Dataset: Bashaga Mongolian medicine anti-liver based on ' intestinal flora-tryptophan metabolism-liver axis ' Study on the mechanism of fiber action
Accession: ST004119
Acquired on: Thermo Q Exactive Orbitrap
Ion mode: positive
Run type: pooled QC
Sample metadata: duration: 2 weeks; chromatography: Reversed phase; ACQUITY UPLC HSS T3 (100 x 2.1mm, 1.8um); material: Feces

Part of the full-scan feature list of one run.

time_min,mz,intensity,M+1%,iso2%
3.04,304.1658,4.8e5,-,-
3.04,308.1862,4.7e5,-,-
3.04,333.1451,4.5e5,-,-
3.04,261.1239,4.5e5,-,-
3.04,352.1870,4.3e5,-,-
3.04,301.0856,4.0e5,-,-
3.04,323.1968,4.0e5,-,-
3.04,394.1981,3.9e5,-,-
3.04,116.0500,3.6e5,-,-
3.04,241.1071,3.6e5,-,-
3.04,667.2977,3.3e5,-,-
3.04,272.1861,3.3e5,-,-
3.04,322.1767,3.2e5,-,-
3.04,365.1723,3.1e5,-,-
3.04,396.2131,2.8e5,-,-
3.07,110.5223,2.3e6,-,-
3.07,248.1398,1.7e6,-,-
3.07,114.0919,1.6e6,-,-
3.07,344.0334,1.6e6,-,-
3.07,194.1180,1.5e6,-,-
3.07,109.0230,1.5e6,-,-
3.07,173.5396,1.3e6,-,-
3.07,302.2079,1.1e6,-,-
3.07,349.0122,1.1e6,-,-
3.07,195.9939,8.7e5,-,-
3.07,234.1338,8.4e5,-,-
3.07,332.2184,8.1e5,-,-
3.07,438.2388,7.3e5,-,-
3.07,355.2230,6.0e5,-,-
3.07,283.2019,5.0e5,-,-
3.07,289.1193,3.9e5,-,-
3.07,273.1599,3.6e5,-,-
3.07,335.1969,3.6e5,-,-
3.07,148.1336,3.3e5,-,-
3.11,322.2016,1.5e6,-,-
3.11,158.0968,7.3e5,-,-
3.11,461.2290,6.2e5,-,-
3.11,316.2234,6.0e5,-,-
3.11,342.2026,4.4e5,-,-
3.11,243.1590,3.4e5,-,-
3.14,520.2815,2.2e6,-,-
3.14,333.1338,2.2e6,-,-
3.14,207.1384,1.3e6,-,-
3.14,382.1315,1.2e6,-,-
3.14,225.1489,1.2e6,-,-
3.14,354.1454,1.0e6,-,-
3.14,363.2172,8.3e5,-,-
3.14,178.0503,8.1e5,-,-
3.14,381.1913,7.1e5,-,-
3.14,375.1918,6.7e5,-,-
3.14,285.1812,6.5e5,-,-
3.14,459.2123,4.7e5,-,-
3.14,166.9911,4.4e5,-,-
3.14,234.1492,4.0e5,-,-
3.14,338.1966,3.2e5,-,-
3.14,202.0867,3.1e5,-,-
3.14,347.1971,2.6e5,-,-
3.14,356.2183,2.6e5,-,-
3.18,165.9833,1.5e6,-,-
3.18,344.2547,1.2e6,-,-
3.18,232.1911,1.2e6,-,-
3.18,222.0765,1.1e6,-,-
3.18,243.1231,9.7e5,-,-
3.18,274.1077,9.6e5,-,-
3.18,315.1230,8.0e5,-,-
3.18,336.1921,6.3e5,-,-
3.18,155.9909,5.6e5,-,-
3.18,289.1551,4.4e5,-,-
3.18,380.2185,4.0e5,-,-
3.18,167.9989,3.5e5,-,-
3.18,308.2226,2.9e5,-,-
3.18,161.0600,2.8e5,-,-
3.18,480.2714,2.2e5,-,-
3.21,336.2385,2.3e6,-,-
3.21,251.1646,1.9e6,-,-
3.21,197.0813,1.2e6,-,-
3.21,283.1157,8.0e5,-,-
3.21,269.1374,7.5e5,-,-
3.21,255.2112,6.3e5,-,-
3.21,268.1653,6.0e5,-,-
3.21,392.2185,6.0e5,-,-
3.21,318.1817,6.0e5,-,-
3.21,282.1340,5.5e5,-,-
3.21,173.1329,5.3e5,-,-
3.21,482.2869,4.4e5,-,-
3.21,350.2074,3.6e5,-,-
3.21,376.2240,3.5e5,-,-
3.21,125.0602,3.4e5,-,-
3.21,262.1557,3.3e5,-,-
3.21,430.3003,3.1e5,-,-
3.21,368.2435,2.9e5,-,-
3.21,323.1606,2.7e5,-,-
3.21,167.9823,2.2e5,-,-
3.25,437.1712,2.3e6,-,-
3.25,133.1016,2.2e6,-,-
3.25,267.1208,2.1e6,-,-
3.25,411.2860,2.0e6,26,-
3.25,462.2890,2.0e6,-,-
3.25,177.1278,2.0e6,-,-
3.25,413.3028,1.6e6,-,-
